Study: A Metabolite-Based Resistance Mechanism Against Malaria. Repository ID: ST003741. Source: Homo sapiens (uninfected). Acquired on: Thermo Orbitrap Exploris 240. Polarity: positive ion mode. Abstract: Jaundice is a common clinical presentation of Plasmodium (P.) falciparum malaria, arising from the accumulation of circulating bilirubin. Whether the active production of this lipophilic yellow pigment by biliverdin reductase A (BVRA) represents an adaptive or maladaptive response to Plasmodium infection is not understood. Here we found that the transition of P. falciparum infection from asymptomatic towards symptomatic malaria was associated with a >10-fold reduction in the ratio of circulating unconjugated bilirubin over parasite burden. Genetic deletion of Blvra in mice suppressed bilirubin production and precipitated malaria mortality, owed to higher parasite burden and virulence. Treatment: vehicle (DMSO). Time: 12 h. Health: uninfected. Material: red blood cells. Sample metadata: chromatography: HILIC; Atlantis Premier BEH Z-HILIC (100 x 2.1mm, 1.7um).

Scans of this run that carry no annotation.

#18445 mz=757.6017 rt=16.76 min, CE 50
strong (>30%): 553.3104 654.3563 700.1413

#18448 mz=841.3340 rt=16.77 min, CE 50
strong (>30%): 467.1894 524.2463 553.3120 654.3560 655.3651 656.3675 749.4426 767.4439 768.4424 820.4895

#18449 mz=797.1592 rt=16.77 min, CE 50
strong (>30%): 467.1868 553.3085 654.3600 656.3687 767.4423 768.4486 772.4280 772.9178 795.4249 797.1663

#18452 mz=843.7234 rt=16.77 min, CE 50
strong (>30%): 654.3554 671.3581 677.4623 749.4438 767.4456 768.4345 772.9348 808.4503 828.4496

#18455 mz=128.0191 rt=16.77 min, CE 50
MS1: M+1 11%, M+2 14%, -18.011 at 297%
strong (>30%): 82.0652
medium (5-30%): 68.7257 81.0773 85.1774 108.2393

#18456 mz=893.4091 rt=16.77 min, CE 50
strong (>30%): 654.3661 767.4424

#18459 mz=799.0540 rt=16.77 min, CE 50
strong (>30%): 454.8870 553.3094 654.3596 767.4375

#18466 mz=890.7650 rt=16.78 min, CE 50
strong (>30%): 400.1648 467.1855 553.3107 654.3569 655.3683 767.4385 768.4423 820.4855 866.5051 867.4987

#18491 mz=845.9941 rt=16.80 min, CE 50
strong (>30%): 400.6120 654.3643 719.3587

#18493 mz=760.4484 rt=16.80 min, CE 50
strong (>30%): 830.2184 3098.8628 4564.1313

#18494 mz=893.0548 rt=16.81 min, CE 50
strong (>30%): 654.3579 728.3950 749.4538 765.4097 767.4451 889.8844

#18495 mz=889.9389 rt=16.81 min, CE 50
strong (>30%): 553.3107 554.2994 654.3561 761.3610 763.4216 767.4470 772.4297

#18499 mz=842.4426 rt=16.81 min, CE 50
strong (>30%): 654.3573 655.3571 767.4402 768.4499 773.4272
medium (5-30%): 400.1603 466.2769 484.2860 656.3619 772.9345

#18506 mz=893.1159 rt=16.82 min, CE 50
strong (>30%): 654.3571 767.4479 786.4240

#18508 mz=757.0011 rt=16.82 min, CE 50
strong (>30%): 553.2972 654.3544

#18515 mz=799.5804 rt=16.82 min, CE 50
strong (>30%): 444.8154 536.3081 553.3068 607.9729 654.3546 726.3796 767.4381

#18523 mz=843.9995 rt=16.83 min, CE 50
strong (>30%): 445.2090 581.0209 654.3583 767.4453 768.4401

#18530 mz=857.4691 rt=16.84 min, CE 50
strong (>30%): 425.2135

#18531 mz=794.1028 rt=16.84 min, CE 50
strong (>30%): 84.0809 110.0716 139.0035 140.9801 228.9176 387.2535

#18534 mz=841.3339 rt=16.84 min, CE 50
strong (>30%): 467.1892 553.3080 654.3549 655.3629 656.3640 749.4359 767.4435 768.4438 772.4243 820.4853

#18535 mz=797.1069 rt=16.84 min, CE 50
strong (>30%): 467.1882 524.2477 553.3128 654.3548 655.3625 656.3702 749.4447 767.4402 768.4337 797.0970

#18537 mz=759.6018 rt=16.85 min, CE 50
strong (>30%): 652.3924 654.3574

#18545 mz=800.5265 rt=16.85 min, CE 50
strong (>30%): 451.2670 729.7245

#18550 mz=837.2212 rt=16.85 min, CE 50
strong (>30%): 110.0709 120.0810 129.1024
medium (5-30%): 731.4469

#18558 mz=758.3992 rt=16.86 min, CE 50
strong (>30%): 655.3679 754.4119 755.6212

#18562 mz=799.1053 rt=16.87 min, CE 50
strong (>30%): 467.1860 637.3028 654.3698 749.4468

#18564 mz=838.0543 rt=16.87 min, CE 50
strong (>30%): 110.0714 129.1024
medium (5-30%): 125.8327 510.3333

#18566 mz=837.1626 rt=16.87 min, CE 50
strong (>30%): 110.0711 129.1022
medium (5-30%): 120.0809 225.8612

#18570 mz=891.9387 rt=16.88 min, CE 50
strong (>30%): 400.1609 441.1938 454.2616 654.3600 655.3549 745.7896 767.4429 839.4406 842.4492 866.5167

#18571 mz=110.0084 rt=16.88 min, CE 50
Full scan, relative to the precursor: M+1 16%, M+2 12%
strong (>30%): 42.3924 42.8715 90.2389 91.9295

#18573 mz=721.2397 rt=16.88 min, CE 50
strong (>30%): 547.0335

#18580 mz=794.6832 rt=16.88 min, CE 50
strong (>30%): 85.0115 86.0964 110.0715 129.1031 157.1509 235.0837 236.9644 245.9834 563.6380

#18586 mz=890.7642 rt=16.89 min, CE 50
strong (>30%): 553.3068 637.3361 654.3565 655.3620 767.4419 768.4421 772.4241 866.5084
medium (5-30%): 467.1890 820.4804

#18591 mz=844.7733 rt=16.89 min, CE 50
strong (>30%): 502.3914 637.3386 654.3588 767.4422

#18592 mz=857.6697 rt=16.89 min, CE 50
strong (>30%): 498.0272 767.9576 826.9623

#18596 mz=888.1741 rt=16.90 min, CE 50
strong (>30%): 110.0711 120.0811 129.1024
medium (5-30%): 772.9075

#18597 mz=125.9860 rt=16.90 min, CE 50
strong (>30%): 68.3454 76.2410 76.2475 84.9598 108.0444

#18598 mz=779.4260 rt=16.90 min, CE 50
strong (>30%): 672.9558

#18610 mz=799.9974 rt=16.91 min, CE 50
strong (>30%): 432.2260 535.3385 655.3542 671.4764

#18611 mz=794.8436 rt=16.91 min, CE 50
strong (>30%): 84.0806 86.0963 110.0710 120.0807 179.1662 308.1754 512.0615

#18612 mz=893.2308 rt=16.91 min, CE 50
strong (>30%): 524.2522 553.3054 654.3677 767.4557

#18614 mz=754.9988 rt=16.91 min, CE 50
strong (>30%): 167.6908 183.8051 228.4327 237.6103 244.6243

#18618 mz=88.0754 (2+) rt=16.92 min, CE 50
strong (>30%): 70.0651 88.0756
medium (5-30%): 43.0178 51.3434 61.4082 79.9922 83.7887

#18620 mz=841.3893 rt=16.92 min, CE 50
strong (>30%): 467.1893 553.3060 637.3350 654.3583 655.3621 767.4395 768.4414 772.4268 772.9311 820.4809

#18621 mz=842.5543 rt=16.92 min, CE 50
strong (>30%): 428.2543 637.3451 654.3560 767.4427 773.4490 777.9344 792.4275

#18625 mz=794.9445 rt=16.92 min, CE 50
strong (>30%): 94.2298 97.7568 110.0714 135.4464 137.4948 190.0114 275.0175 366.6217

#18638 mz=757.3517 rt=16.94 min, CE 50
strong (>30%): 400.1694 467.1842 476.2657 524.2462 553.3083 566.2747 654.3591

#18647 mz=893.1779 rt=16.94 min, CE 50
strong (>30%): 428.2751 535.8162 654.3616 655.3530 672.3709 767.4530 839.4387

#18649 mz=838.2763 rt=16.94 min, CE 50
strong (>30%): 110.0716 115.0368 129.1031 223.9178 236.7419

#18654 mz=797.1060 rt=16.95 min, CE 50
strong (>30%): 467.1851 553.3104 654.3550 767.4382 768.4455
medium (5-30%): 621.3536 636.8472 637.3295 655.3638 749.4435

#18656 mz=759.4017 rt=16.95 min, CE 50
strong (>30%): 415.0171 544.4633 759.4081

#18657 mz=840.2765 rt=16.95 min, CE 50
strong (>30%): 841.4470 1054.6066 2898.9092 5385.0605

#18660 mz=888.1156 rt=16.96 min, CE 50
strong (>30%): 401.9678 456.9914 479.5937 519.7379 587.0776 598.6965 685.6232 716.9769 742.7520 762.8763

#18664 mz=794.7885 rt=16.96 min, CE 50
strong (>30%): 84.0810 110.0713 131.1340 362.1835 494.5894 560.2144 699.3798

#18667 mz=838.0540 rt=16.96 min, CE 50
strong (>30%): 92.1019 110.0713 206.9357 383.1699 456.4706 468.0206

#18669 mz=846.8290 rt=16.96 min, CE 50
strong (>30%): 654.3584 660.3320

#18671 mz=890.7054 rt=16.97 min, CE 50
strong (>30%): 466.2766 467.1897 553.3088 654.3589 655.3609 749.4460 767.4440 768.4464 772.4238 866.5135

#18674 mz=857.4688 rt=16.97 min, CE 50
strong (>30%): 640.9793 697.9138

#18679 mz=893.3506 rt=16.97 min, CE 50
strong (>30%): 553.3102 637.3394 654.3580 767.4401 772.4210 820.4742 866.4879 887.4720

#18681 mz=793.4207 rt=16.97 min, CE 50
strong (>30%): 434.3698 456.2410 466.0930 518.3635 565.0668 603.8748 616.1577 630.5724 723.5111 764.3361
